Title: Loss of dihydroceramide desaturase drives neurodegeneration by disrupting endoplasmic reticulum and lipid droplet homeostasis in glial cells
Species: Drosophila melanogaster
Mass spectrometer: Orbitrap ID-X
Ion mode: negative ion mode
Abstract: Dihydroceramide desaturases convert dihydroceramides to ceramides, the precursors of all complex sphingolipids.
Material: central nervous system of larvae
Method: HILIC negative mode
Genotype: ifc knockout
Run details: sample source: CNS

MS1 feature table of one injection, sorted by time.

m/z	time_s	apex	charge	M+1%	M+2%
93.019	436	3.8e3	-	-	-
314.880	436	3.8e3	-	-	-
85.029	436	3.5e3	-	-	-
99.926	436	3.5e3	-	-	-
120.057	436	3.0e3	-	-	-
93.035	436	2.7e3	-	-	-
165.030	436	2.3e3	-	-	-
169.098	436	2.3e3	-	-	-
154.942	436	2.2e3	-	-	-
143.108	436	2.1e3	-	-	-
283.257	436	1.9e3	-	-	-
84.009	436	1.9e3	-	-	-
195.906	436	1.9e3	-	-	-
98.025	438	2.3e4	-	-	-
90.010	438	1.7e4	-	-	-
174.947	438	1.1e4	-	-	-
156.946	438	1.0e4	-	-	-
216.929	438	1.0e4	-	-	-
234.914	438	3.9e3	-	-	-
129.019	438	3.2e3	-	-	-
87.045	438	3.2e3	-	-	-
100.040	438	3.1e3	-	-	-
115.051	438	3.0e3	-	-	-
138.971	438	2.7e3	-	-	-
115.040	438	2.4e3	-	-	-
123.056	438	2.3e3	-	-	-
534.807	438	2.2e3	-	-	-
163.025	438	2.1e3	-	-	-
532.843	438	2.0e3	-	-	-
150.056	438	1.9e3	-	-	-
239.008	438	1.8e3	-	-	-
125.024	438	1.8e3	-	-	-
108.045	438	1.8e3	-	-	-
93.001	440	2.3e4	-	-	-
117.019	440	4.6e3	-	-	-
93.000	440	4.5e3	-	-	-
118.951	440	4.4e3	-	-	-
144.975	440	4.4e3	-	-	-
168.981	440	4.1e3	-	-	-
125.036	440	3.6e3	-	-	-
112.040	440	3.2e3	-	-	-
154.062	440	3.0e3	-	-	-
180.952	440	3.0e3	-	-	-
238.911	440	2.9e3	-	-	-
139.051	440	2.6e3	-	-	-
434.865	440	2.6e3	-	-	-
103.015	440	2.2e3	-	-	-
356.862	440	2.1e3	-	-	-
454.840	440	2.0e3	-	-	-
156.041	440	1.9e3	-	-	-
445.054	442	1.2e4	-	-	-
160.025	442	1.2e4	-	-	-
114.936	442	7.0e3	-	-	-
116.025	442	5.5e3	-	-	-
147.030	442	5.3e3	-	-	-
109.041	442	4.3e3	-	-	-
198.918	442	3.6e3	-	-	-
336.887	442	3.5e3	-	-	-
127.051	442	3.4e3	-	-	-
141.030	442	3.3e3	-	-	-
108.020	442	3.3e3	-	-	-
144.020	442	3.2e3	-	-	-
252.925	442	2.9e3	-	-	-
279.233	442	2.9e3	-	-	-
159.965	442	2.9e3	-	-	-
169.098	442	2.7e3	-	-	-
105.046	442	2.6e3	-	-	-
122.025	442	2.4e3	-	-	-
129.039	442	2.2e3	-	-	-
199.170	442	2.1e3	-	-	-
134.036	442	2.1e3	-	-	-
107.050	442	2.0e3	-	-	-
185.082	442	1.9e3	-	-	-
146.036	442	1.8e3	-	-	-
194.906	444	2.1e4	-	-	-
289.033	444	9.3e3	-	-	-
112.984	444	6.9e3	-	-	-
111.020	444	5.1e3	-	-	-
129.019	444	3.9e3	-	-	-
155.046	444	3.8e3	-	-	-
107.934	444	2.9e3	-	-	-
162.031	444	2.9e3	-	-	-
111.056	444	2.9e3	-	-	-
174.041	444	2.6e3	-	-	-
86.025	444	2.3e3	-	-	-
274.873	444	2.3e3	-	-	-
260.026	444	2.3e3	-	-	-
171.139	444	1.9e3	-	-	-
157.087	444	1.9e3	-	-	-
131.036	444	1.8e3	-	-	-
94.993	444	1.8e3	-	-	-
158.082	444	1.8e3	-	-	-
171.103	446	2.7e3	-	-	-
112.004	446	2.6e3	-	-	-
85.004	446	2.1e3	-	-	-
159.031	448	3.8e3	-	-	-
136.051	448	3.3e3	-	-	-
81.046	448	2.7e3	-	-	-
276.895	448	2.3e3	-	-	-
129.030	448	2.1e3	-	-	-
